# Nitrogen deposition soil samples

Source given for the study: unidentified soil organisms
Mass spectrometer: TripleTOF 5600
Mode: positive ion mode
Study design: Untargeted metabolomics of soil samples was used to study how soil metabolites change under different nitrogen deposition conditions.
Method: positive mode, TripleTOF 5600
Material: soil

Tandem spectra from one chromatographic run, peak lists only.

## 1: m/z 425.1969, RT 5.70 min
**++++ (> 70 %)** 323.129
**+++ (30–70 %)** 425.191 291.098
**++ (10–30 %)** 263.109 248.082 291.113 293.078 203.090 276.084
**+ (≤ 10 %)** 202.076

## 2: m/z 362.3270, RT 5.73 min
**++++ (> 70 %)** 362.326
**+++ (30–70 %)** 300.291
**++ (10–30 %)** 256.266
**+ (≤ 10 %)** 70.066 146.120 344.321 212.238 132.101 238.251 88.076

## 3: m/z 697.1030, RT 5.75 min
**++++ (> 70 %)** 615.142 697.113
**+++ (30–70 %)** 169.059 232.103 551.215
**++ (10–30 %)** 383.143 284.099 633.159 266.091 383.167

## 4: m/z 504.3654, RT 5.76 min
**++++ (> 70 %)** 441.342
**+++ (30–70 %)** 423.326
**++ (10–30 %)** 487.335 283.207 369.277 451.321 274.273
**+ (≤ 10 %)** 213.160 147.116 423.312

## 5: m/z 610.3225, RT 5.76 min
**++++ (> 70 %)** 355.067 274.274
**+++ (30–70 %)** 281.053 193.082 339.120
**++ (10–30 %)** 356.066 325.102 307.094 147.066 441.184

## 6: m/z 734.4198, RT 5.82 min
**++++ (> 70 %)** 734.420
**++ (10–30 %)** 345.157 290.150 717.343 663.370 717.306 445.278 717.382
**+ (≤ 10 %)** 706.411 261.161

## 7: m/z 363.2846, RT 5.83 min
**++++ (> 70 %)** 186.128 363.287
**+++ (30–70 %)** 176.143
**++ (10–30 %)** 171.104 170.084 228.166 217.103 146.094
**+ (≤ 10 %)** 301.294 117.006

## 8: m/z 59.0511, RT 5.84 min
**++++ (> 70 %)** 43.020
**++ (10–30 %)** 42.013
**+ (≤ 10 %)** 59.050 44.027

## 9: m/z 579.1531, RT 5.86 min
**++++ (> 70 %)** 579.151
**+++ (30–70 %)** 389.127 535.173 507.159
**++ (10–30 %)** 274.091 361.140 491.191 362.120
**+ (≤ 10 %)** 543.316 413.123

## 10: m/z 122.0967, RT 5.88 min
**++++ (> 70 %)** 122.094
**+++ (30–70 %)** 79.054 107.072 77.039 106.065
**++ (10–30 %)** 81.069
**+ (≤ 10 %)** 51.024 80.048 67.044 92.051

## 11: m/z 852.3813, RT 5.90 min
**++++ (> 70 %)** 215.090 413.172 155.068
**+++ (30–70 %)** 345.157 799.424 69.036
**++ (10–30 %)** 473.207 387.158

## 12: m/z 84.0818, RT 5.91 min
**++++ (> 70 %)** 42.038
**++ (10–30 %)** 43.056 41.041
**+ (≤ 10 %)** 57.936 67.990 43.063
